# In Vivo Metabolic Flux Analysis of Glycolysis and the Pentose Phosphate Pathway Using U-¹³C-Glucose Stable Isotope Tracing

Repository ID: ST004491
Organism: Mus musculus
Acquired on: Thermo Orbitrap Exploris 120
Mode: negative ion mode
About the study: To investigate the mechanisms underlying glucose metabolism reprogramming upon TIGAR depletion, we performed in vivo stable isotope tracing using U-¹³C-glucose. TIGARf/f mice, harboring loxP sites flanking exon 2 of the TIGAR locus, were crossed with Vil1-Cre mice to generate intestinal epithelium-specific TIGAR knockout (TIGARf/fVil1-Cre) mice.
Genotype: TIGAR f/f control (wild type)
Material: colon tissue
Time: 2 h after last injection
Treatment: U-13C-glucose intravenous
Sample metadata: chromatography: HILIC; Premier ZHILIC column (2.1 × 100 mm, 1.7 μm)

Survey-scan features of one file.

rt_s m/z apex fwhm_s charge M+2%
28 214.0986 3.0e5 1 - -
28 194.9059 3.0e5 4 - -
28 87.0034 2.8e5 1 - -
28 396.2180 2.8e5 69 - -
28 248.1326 1.5e6 2 1 -
28 375.2904 1.3e6 4 1 -
28 161.9136 4.0e5 3 - -
28 214.1448 3.8e5 3 - -
28 281.2592 3.1e5 2 - -
29 235.1373 4.0e5 2 - -
29 131.0714 2.6e5 3 - -
29 337.0388 2.6e5 2 - -
29 433.3323 2.6e5 5 1 -
29 199.0070 1.3e6 1 - -
29 321.0438 6.4e5 2 1 -
29 245.0125 5.8e5 1 - -
29 311.2228 5.4e5 5 1 -
29 135.0452 6.2e5 2 - -
29 243.1966 5.1e5 5 - -
29 328.2129 4.9e5 3 - -
29 230.9968 4.7e5 1 - -
29 201.0227 4.5e5 2 - -
29 217.8539 4.3e5 5 - -
29 469.2959 2.7e5 3 - -
30 241.1809 1.6e6 2 1 -
30 552.2733 1.4e6 6 1 -
30 168.9893 1.3e6 1 - -
30 834.5288 1.2e6 6 - -
30 456.3201 9.0e5 5 - -
30 315.2541 5.3e5 4 1 -
30 811.5328 4.0e5 6 - -
30 606.2142 3.3e5 7 1 -
30 379.2489 2.7e5 7 - -
30 236.1054 1.9e6 2 1 -
30 221.1547 1.1e6 2 1 -
30 506.2888 1.0e6 6 1 -
30 313.2386 6.2e5 5 1 -
30 225.0076 6.0e5 2 - -
30 640.2925 5.7e5 4 - -
30 309.1705 5.6e5 4 - -
30 530.2894 3.6e5 5 1 -
30 183.1390 2.6e5 3 - -
30 239.1653 1.9e6 2 1 -
30 628.1983 1.1e6 6 1 -
30 265.1809 6.5e5 2 1 -
30 812.5450 4.4e5 9 - -
30 234.1169 3.6e5 2 - -
30 636.4246 3.6e5 5 1 -
30 227.1653 3.2e5 2 - -
30 607.3815 3.1e5 6 - -
30 220.1468 3.0e5 2 - -
30 810.5292 8.7e5 6 - -
30 884.5375 6.2e5 5 - -
30 165.9791 4.6e5 2 - -
30 609.3970 4.3e5 5 - -
30 655.1981 3.6e5 4 1 -
30 132.9002 3.4e5 7 - -
30 630.3778 3.3e5 3 1 -
30 485.3272 3.0e5 7 - -
30 480.2735 2.8e5 6 - -
30 609.2138 2.6e5 2 1 -
31 157.1234 2.0e6 1 - -
31 300.1024 6.3e5 2 - -
31 395.1242 3.8e5 2 - -
31 652.1985 3.3e5 5 1 -
31 368.1052 2.7e5 2 - -
31 153.0193 1.1e6 1 - -
31 168.9893 1.2e6 3 - -
31 169.1234 3.6e5 2 - -
31 584.3842 2.0e6 5 1 -
31 608.3936 1.2e6 5 - -
31 414.2133 1.1e6 3 1 -
31 604.3628 1.0e6 5 - -
31 606.3780 8.8e5 5 - -
31 835.5332 8.4e5 5 - -
31 457.3324 5.0e5 5 - -
31 888.5683 3.6e5 4 - -
31 638.2768 2.7e5 5 - -
31 504.2733 2.5e5 5 - -
31 291.1385 2.5e5 1 - -
32 220.1013 1.7e6 1 - -
32 883.5341 1.1e6 5 - -
32 269.1395 5.7e5 3 - -
32 107.0502 4.0e5 1 - -
32 203.0020 4.0e5 1 - -
32 584.3581 3.6e5 4 - -
32 291.0544 5.1e5 1 - -
32 881.5184 3.8e5 5 1 -
32 247.1122 2.9e5 2 - -
32 565.3622 1.0e6 5 1 -
32 215.1653 9.5e5 2 - -
32 135.8948 6.6e5 6 - -
33 213.1496 1.9e6 2 1 -
33 857.5184 1.8e6 5 1 -
33 531.2728 1.3e6 4 1 -
33 859.5342 1.2e6 4 1 -
33 538.3514 1.1e6 5 1 -
33 612.2609 1.1e6 17 1 -
33 538.3347 1.0e6 4 - -
33 557.2893 8.4e5 5 - -
33 511.3044 8.0e5 4 - -
33 533.2887 7.2e5 5 1 -
33 833.5183 6.1e5 3 - -
33 563.3466 5.7e5 5 1 -
33 605.3660 4.8e5 4 - -
33 786.5292 3.8e5 5 1 -
33 285.2072 3.7e5 3 - -
33 596.3934 3.6e5 6 - -
33 559.3043 2.6e5 7 - -
33 507.2728 2.2e6 3 1 -
33 568.3620 2.0e6 4 1 7
33 626.3464 5.8e5 5 1 -
33 556.3265 5.6e5 3 - -
33 473.3272 5.5e5 5 - -
33 297.1344 5.3e5 2 - -
33 534.3565 4.3e5 2 - -
33 530.3019 4.3e5 6 - -
33 1049.6786 4.0e5 3 - -
33 557.3197 3.7e5 4 - -
33 497.2883 3.6e5 2 - -
33 129.0557 2.7e5 1 - -
33 488.3142 2.7e5 2 - -
33 137.8919 2.6e5 9 - -
33 731.3071 2.6e5 17 1 -
33 229.1809 2.5e5 2 - -
33 602.3463 2.5e6 5 1 -
33 486.2829 1.5e6 3 1 16
33 583.1982 9.1e5 3 1 -
33 277.1228 7.6e5 1 - -
33 566.3828 7.3e5 4 1 -
33 275.0231 6.1e5 2 - -
33 566.3460 4.0e5 3 1 -
33 450.2993 3.8e5 3 - -
33 489.2929 3.7e5 3 1 -
33 405.1432 3.3e5 1 - -
33 505.2572 2.8e5 2 - -
33 143.1078 2.0e6 1 - -
33 233.0966 8.8e5 1 - -
33 481.2572 8.0e5 2 1 -
33 129.0194 7.2e5 1 - -
33 99.0088 5.6e5 1 - -
33 270.2075 3.8e5 2 - -
33 494.3253 3.7e5 4 - -
33 492.3095 3.5e5 2 - -
33 836.5411 3.4e5 6 - -
33 185.1183 3.1e5 2 - -
33 199.1703 3.0e5 4 - -
33 85.0295 2.7e5 2 - -
33 539.3370 2.7e5 2 - -
34 506.3252 2.5e6 3 1 6
34 524.2784 2.1e6 2 1 -
34 253.1445 2.1e6 1 - -
34 562.2242 2.1e6 2 1 -
34 460.2833 1.5e6 2 1 16
34 540.3669 9.0e5 3 1 -
34 973.6259 7.7e5 2 1 -
34 301.1228 7.6e5 1 - -
34 975.6412 7.5e5 2 1 -
34 360.1962 7.5e5 2 - -
34 202.0543 6.4e5 1 - -
34 134.0471 5.3e5 1 - -
34 532.3413 5.1e5 2 1 -
34 526.2946 4.9e5 2 1 -
34 369.2143 4.6e5 2 - -
34 199.1339 4.3e5 2 - -
34 931.6151 4.1e5 2 1 -
34 564.2402 3.6e5 3 1 -
34 434.2676 3.4e5 2 - -
34 957.6306 3.3e5 2 - -
34 287.2228 3.3e5 2 - -
34 466.3303 3.1e5 3 - -
34 449.2909 2.7e5 2 - -
34 530.3258 2.6e5 3 - -
34 403.2492 2.5e5 2 - -
34 504.3097 2.2e6 2 1 -
34 173.9947 2.0e6 1 - -
34 471.3116 1.8e6 2 1 -
34 93.0345 1.8e6 1 - -
34 502.2940 1.6e6 2 1 -
34 174.9872 1.4e6 1 - -
34 466.2940 1.3e6 2 1 -
34 233.1183 1.2e6 2 - -
34 329.2334 1.1e6 2 1 -
34 173.1183 9.6e5 1 - -
34 274.1119 9.5e5 2 - -
34 165.0921 8.1e5 1 - -
34 335.2228 7.7e5 2 - -
34 271.2067 7.7e5 1 - -
34 455.2883 7.4e5 2 - -
34 203.0824 7.4e5 2 - -
34 450.2068 7.3e5 1 - -
34 189.1285 6.9e5 1 - -
34 422.2677 6.4e5 2 - -
34 600.2032 6.1e5 2 1 -
34 947.6103 5.8e5 2 1 -
34 481.3039 5.5e5 2 - -
34 409.2360 5.5e5 15 - -
34 464.2785 5.0e5 3 - -
34 125.0972 4.6e5 1 - -
34 914.6491 4.3e5 2 1 -
